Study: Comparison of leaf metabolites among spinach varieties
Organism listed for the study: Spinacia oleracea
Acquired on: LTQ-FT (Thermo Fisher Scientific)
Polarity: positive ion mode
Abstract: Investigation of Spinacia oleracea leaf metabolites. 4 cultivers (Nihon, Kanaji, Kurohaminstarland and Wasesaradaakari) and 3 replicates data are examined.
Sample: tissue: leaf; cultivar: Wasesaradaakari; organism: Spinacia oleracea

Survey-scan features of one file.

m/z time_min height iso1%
810.398 13.09 1.7e4 -
394.170 13.09 1.6e4 -
267.236 13.09 6.4e3 -
168.102 13.15 1.1e4 -
731.631 13.17 1.7e4 -
143.118 13.17 7.6e3 -
224.185 13.22 1.4e4 -
541.281 13.22 9.8e3 -
551.351 13.22 7.9e3 -
627.113 13.22 5.9e3 -
143.118 13.26 7.6e3 -
607.264 13.26 4.4e3 -
534.145 13.26 3.8e3 -
236.184 13.29 1.6e4 -
731.464 13.29 1.5e4 -
811.436 13.29 5.0e3 -
377.041 13.32 2.6e4 19
478.137 13.32 1.7e4 -
1103.700 13.32 6.5e3 -
359.749 13.32 6.3e3 -
294.264 13.39 1.4e4 -
209.128 13.42 4.5e4 -
173.128 13.42 8.0e3 -
1120.726 13.42 7.0e3 -
380.023 13.42 5.4e3 -
236.184 13.47 1.5e4 -
414.196 13.47 8.6e3 -
469.353 13.50 1.7e4 47
198.185 13.50 1.2e4 -
207.112 13.50 9.3e3 -
195.087 13.53 6.7e3 -
166.086 13.56 6.8e3 -
1118.656 13.59 3.7e3 -
551.150 13.66 1.7e4 -
553.261 13.66 9.4e3 -
541.280 13.66 9.1e3 -
1103.696 13.66 6.2e3 -
377.041 13.71 3.1e4 13
812.419 13.71 7.0e3 -
267.236 13.71 5.9e3 -
392.287 13.71 5.2e3 -
376.042 13.77 1.2e4 -
270.154 13.77 7.5e3 -
553.595 13.77 7.1e3 -
143.118 13.77 6.6e3 -
374.108 13.80 2.0e4 -
266.232 13.83 3.9e4 -
377.041 13.83 3.2e4 -
224.185 13.83 1.5e4 -
391.284 13.94 1.5e4 -
810.433 13.94 9.7e3 -
402.196 13.98 1.4e4 -
541.281 13.98 1.0e4 -
166.086 13.98 9.9e3 -
239.211 13.98 6.0e3 -
249.206 14.01 1.7e4 -
207.113 14.01 1.7e4 -
189.017 14.01 5.0e3 -
811.879 14.04 3.9e3 -
1140.653 14.07 8.8e3 -
269.810 14.10 6.0e3 -
609.299 14.10 5.0e3 -
402.197 14.13 3.6e4 -
566.153 14.13 1.3e4 -
731.631 14.13 6.2e3 -
198.112 14.18 4.0e4 -
469.353 14.18 1.3e4 -
142.097 14.18 1.2e4 -
359.749 14.18 6.1e3 -
266.232 14.21 4.0e4 -
239.139 14.21 2.3e4 -
294.264 14.21 1.0e4 -
143.118 14.21 7.4e3 -
377.041 14.24 2.9e4 16
236.184 14.27 2.2e4 -
539.626 14.27 7.5e3 -
488.685 14.30 8.7e3 -
376.045 14.30 4.1e3 -
166.086 14.33 3.4e4 -
607.264 14.33 5.3e3 -
359.155 14.41 2.2e4 -
378.031 14.41 1.6e4 -
189.018 14.41 4.9e3 -
208.116 14.44 1.9e4 -
249.206 14.44 1.3e4 -
433.127 14.44 1.3e4 -
460.193 14.47 2.5e4 -
376.029 14.47 1.7e4 -
394.320 14.47 7.8e3 -
267.236 14.47 6.0e3 -
414.284 14.51 2.1e4 -
166.087 14.54 3.3e4 -
188.019 14.54 9.4e3 -
304.641 14.54 9.3e3 -
394.330 14.54 7.7e3 -
540.590 14.54 4.6e3 -
1139.649 14.57 1.1e4 -
651.051 14.63 3.5e4 30
266.232 14.63 3.4e4 -
609.262 14.63 1.1e4 -
188.019 14.63 6.9e3 -
651.651 14.66 4.0e4 -
249.206 14.69 1.3e4 -
384.115 14.74 2.9e4 -
810.900 14.74 1.4e4 -
818.913 14.74 7.4e3 -
1140.652 14.74 6.7e3 -
540.612 14.77 3.5e4 -
198.185 14.77 1.2e4 -
810.447 14.77 3.3e3 143
142.097 14.80 7.5e3 -
391.284 14.83 1.3e4 -
249.206 14.83 1.2e4 -
377.041 14.87 3.4e4 -
376.029 14.90 1.5e4 25
541.281 14.90 8.6e3 -
810.433 14.90 6.9e3 -
188.019 14.90 6.5e3 -
207.113 14.90 2.8e3 -
637.044 14.95 2.3e4 -
636.843 14.95 2.2e4 -
637.444 14.95 1.5e4 -
239.211 14.95 5.1e3 -
324.207 14.98 8.8e3 -
812.417 14.98 8.5e3 -
818.412 14.98 7.9e3 -
198.185 15.01 1.3e4 -
224.185 15.01 1.3e4 -
551.150 15.01 8.7e3 -
359.745 15.01 6.5e3 -
266.233 15.04 3.6e4 -
249.206 15.04 1.6e4 -
220.118 15.04 1.5e4 -
142.097 15.04 1.2e4 -
539.615 15.04 7.4e3 -
746.234 15.07 1.6e4 -
536.197 15.07 9.4e3 -
811.381 15.07 6.8e3 -
236.184 15.11 2.1e4 -
415.197 15.11 6.8e3 -
539.630 15.11 6.7e3 -
391.284 15.14 1.3e4 -
143.118 15.14 5.1e3 -
448.188 15.25 3.0e4 -
609.263 15.25 1.1e4 -
553.260 15.25 7.6e3 -
539.621 15.25 7.6e3 -
189.018 15.25 6.3e3 -
224.185 15.28 1.1e4 -
304.637 15.28 3.2e3 -
236.184 15.32 2.2e4 -
143.118 15.32 7.1e3 -
266.232 15.35 4.1e4 -
348.128 15.35 6.0e3 -
359.753 15.40 7.8e3 -
810.447 15.40 4.4e3 -
207.159 15.47 5.9e3 -
621.276 15.50 8.5e3 -
389.097 15.50 8.2e3 -
394.325 15.50 8.0e3 -
873.219 15.53 8.0e3 -
359.748 15.53 6.2e3 -
189.017 15.53 5.1e3 -
460.090 15.56 6.0e3 -
266.232 15.59 4.0e4 -
235.183 15.59 1.1e4 -
249.206 15.64 1.5e4 -
394.317 15.64 5.8e3 -
405.208 15.64 5.1e3 -
1118.721 15.67 2.6e4 -
224.185 15.67 1.4e4 -
381.035 15.67 1.1e4 -
539.625 15.70 8.6e3 -
731.464 15.70 7.0e3 -
378.026 15.74 1.4e4 -
198.185 15.74 1.2e4 -
818.411 15.74 8.6e3 -
551.351 15.77 6.8e3 -
224.186 15.81 1.2e4 -
1495.701 15.81 8.1e3 -
540.946 15.86 2.6e4 -
536.197 15.86 2.0e4 -
142.097 15.86 9.5e3 -
609.299 15.86 6.4e3 -
239.212 15.86 5.9e3 -
609.264 15.89 1.4e4 -
294.264 15.89 1.2e4 -
304.637 15.89 5.4e3 -
415.197 15.89 5.2e3 -
256.175 15.95 2.2e4 -
903.209 15.95 1.9e4 -
224.185 15.95 1.7e4 -
811.437 15.95 5.1e3 -
810.399 15.98 1.9e4 -
1119.724 15.98 1.9e4 -
235.183 15.98 4.9e3 -
236.184 16.01 2.5e4 -
392.148 16.01 2.2e4 -
249.206 16.01 1.5e4 -
142.097 16.01 1.5e4 -
189.018 16.01 5.9e3 -
377.041 16.05 3.5e4 -
610.268 16.05 3.4e3 -
810.899 16.09 1.2e4 -
325.149 16.13 1.0e4 -
393.585 16.13 9.2e3 -
786.163 16.16 1.8e4 -
142.097 16.16 1.3e4 -
188.019 16.16 6.7e3 -
559.296 16.16 6.1e3 -
342.176 16.20 2.0e4 -
609.263 16.20 1.0e4 -
143.118 16.20 8.1e3 -
415.197 16.20 7.0e3 -
415.448 16.20 6.0e3 -
460.090 16.23 1.6e4 -
465.201 16.31 1.6e4 -
539.621 16.31 1.0e4 -
470.357 16.34 6.4e3 -
336.816 16.37 4.7e4 31
413.141 16.37 2.1e4 -
249.206 16.37 1.4e4 -
346.495 16.41 4.2e4 -
517.227 16.41 3.5e4 -
518.736 16.41 2.4e4 -
224.185 16.41 1.2e4 -
552.264 16.41 1.0e4 -
1495.708 16.41 9.3e3 -
188.019 16.41 7.1e3 -
386.202 16.44 4.6e4 -
818.411 16.47 8.8e3 -
810.899 16.47 8.1e3 -
266.228 16.47 5.0e3 -
288.134 16.50 1.9e4 -
359.749 16.50 7.5e3 -
1140.653 16.55 7.3e3 -
385.185 16.58 4.4e4 -
469.353 16.58 1.7e4 -
249.206 16.58 1.6e4 -
541.281 16.58 1.1e4 -
551.852 16.58 6.6e3 -
236.184 16.62 2.3e4 -
198.185 16.62 1.3e4 -
609.263 16.62 1.1e4 -
391.284 16.62 1.1e4 -
356.155 16.65 8.4e3 -
405.209 16.65 5.1e3 -
376.045 16.65 4.6e3 -
266.232 16.69 4.4e4 -
540.612 16.69 3.5e4 -
732.269 16.72 1.1e4 -
1139.650 16.72 7.8e3 -
269.813 16.72 7.3e3 -
352.139 16.78 1.2e4 -
710.192 16.81 2.7e4 30
188.019 16.81 7.9e3 -
470.357 16.84 6.3e3 -
298.462 16.86 1.5e4 -
382.029 16.86 9.5e3 -
810.933 16.86 7.9e3 -
380.023 16.86 4.9e3 -
377.041 16.89 3.3e4 -
212.055 16.89 1.3e4 -
195.087 16.89 7.9e3 -
205.098 16.92 4.0e4 -
142.097 16.92 1.6e4 -
609.263 16.92 9.7e3 -
246.123 16.95 3.2e4 -
810.899 16.95 1.9e4 -
246.120 16.95 1.3e4 -
143.118 16.95 7.5e3 -
737.239 17.00 4.0e4 -
409.187 17.00 3.3e4 -
810.378 17.00 1.6e4 -
605.281 17.03 3.4e4 -
379.038 17.03 2.4e4 -
207.159 17.03 7.8e3 -
540.932 17.03 5.0e3 -
609.264 17.06 1.3e4 -
300.201 17.06 1.2e4 -
791.642 17.09 3.8e4 -
406.134 17.09 3.6e4 -
791.391 17.09 2.9e4 114
389.107 17.09 2.2e4 -
792.143 17.09 1.8e4 -
266.232 17.12 3.8e4 -
224.185 17.15 1.5e4 -
539.615 17.15 8.8e3 -
143.118 17.15 6.5e3 -
391.284 17.18 1.1e4 -
473.201 17.27 1.6e4 -
508.238 17.27 1.4e4 -
610.267 17.27 4.1e3 -
550.176 17.31 4.5e4 25
1095.475 17.31 3.3e4 -
142.097 17.31 1.7e4 -
1094.872 17.31 1.5e4 -
533.150 17.31 1.2e4 -
394.326 17.31 6.2e3 -
377.041 17.34 4.2e4 -
236.184 17.34 2.7e4 -
382.029 17.34 8.9e3 -
612.207 17.37 1.3e4 -
791.292 17.41 3.7e4 -
266.232 17.41 3.5e4 14
611.287 17.41 1.9e4 -
239.212 17.41 5.4e3 -
380.023 17.41 5.1e3 -
377.041 17.46 3.1e4 -
379.038 17.46 2.5e4 -
376.042 17.46 1.8e4 -
810.398 17.46 1.8e4 57
224.185 17.46 1.5e4 -
488.216 17.46 1.2e4 -
268.081 17.50 1.9e4 -
394.338 17.53 8.1e3 -
389.107 17.56 1.3e4 -
188.019 17.56 6.8e3 -
457.111 17.59 2.7e4 -
249.206 17.59 1.5e4 -
285.108 17.59 8.0e3 -
252.217 17.62 6.3e3 -
195.088 17.67 8.0e3 -
1112.082 17.70 1.7e4 -
1112.282 17.74 2.8e4 -
224.185 17.74 1.4e4 -
1054.051 17.74 1.4e4 -
1054.717 17.74 1.3e4 -
1112.482 17.74 1.2e4 -
1120.725 17.74 8.3e3 -
142.097 17.77 1.5e4 -
609.264 17.77 1.2e4 -
818.271 17.84 2.3e4 -
394.327 17.89 7.6e3 -
188.019 17.89 6.2e3 -
1117.487 17.93 3.9e4 -
811.918 17.96 2.3e4 -
345.160 17.98 4.5e4 -
810.898 17.98 1.6e4 -
198.185 17.98 1.5e4 -
1053.715 17.98 1.2e4 -
1054.382 17.98 1.1e4 -
341.156 18.01 3.0e4 94
376.042 18.03 1.8e4 -
573.313 18.06 3.1e4 -
249.206 18.06 1.7e4 -
609.300 18.13 1.1e4 -
637.024 18.17 4.5e4 -
1050.088 18.17 4.0e4 -
524.343 18.17 3.1e4 70
142.097 18.17 2.5e4 -
1049.607 18.17 2.4e4 -
359.751 18.17 2.4e4 -
394.332 18.17 2.4e4 -
524.510 18.17 2.4e4 -
539.621 18.17 2.4e4 -
1495.693 18.17 2.4e4 -
524.350 18.17 2.2e4 -
524.518 18.17 2.2e4 -
810.881 18.17 1.8e4 -
378.039 18.17 1.8e4 -
609.264 18.17 1.5e4 -
637.624 18.20 2.9e4 -
406.164 18.20 2.4e4 -
269.814 18.20 1.9e4 -
359.746 18.20 1.6e4 -
377.041 18.23 3.4e4 -
340.829 18.26 2.7e4 -
266.232 18.29 4.0e4 -
648.253 18.29 3.8e4 -
469.353 18.34 1.5e4 -
506.223 18.34 1.2e4 -
1029.985 18.40 1.6e4 -
391.284 18.40 1.1e4 -
810.949 18.40 4.7e3 -
224.185 18.44 1.5e4 -
951.261 18.44 1.4e4 -
473.202 18.44 1.3e4 -
610.209 18.44 7.7e3 -
266.232 18.56 3.7e4 -
376.033 18.59 3.4e4 -
376.042 18.59 1.4e4 -
521.186 18.63 1.9e4 -
582.275 18.66 2.4e4 -
611.287 18.66 1.9e4 -
269.814 18.66 1.8e4 -
381.035 18.66 1.0e4 -
188.019 18.66 7.5e3 -
792.280 18.69 4.3e4 82
142.097 18.69 3.4e4 -
269.810 18.69 1.8e4 -
359.754 18.69 1.4e4 -
207.159 18.69 6.9e3 -
224.185 18.72 1.6e4 -
394.326 18.72 1.2e4 -
563.233 18.77 2.2e4 -
539.616 18.77 1.4e4 -
810.935 18.77 8.6e3 -
521.201 18.83 2.9e4 -
556.238 18.87 1.6e4 -
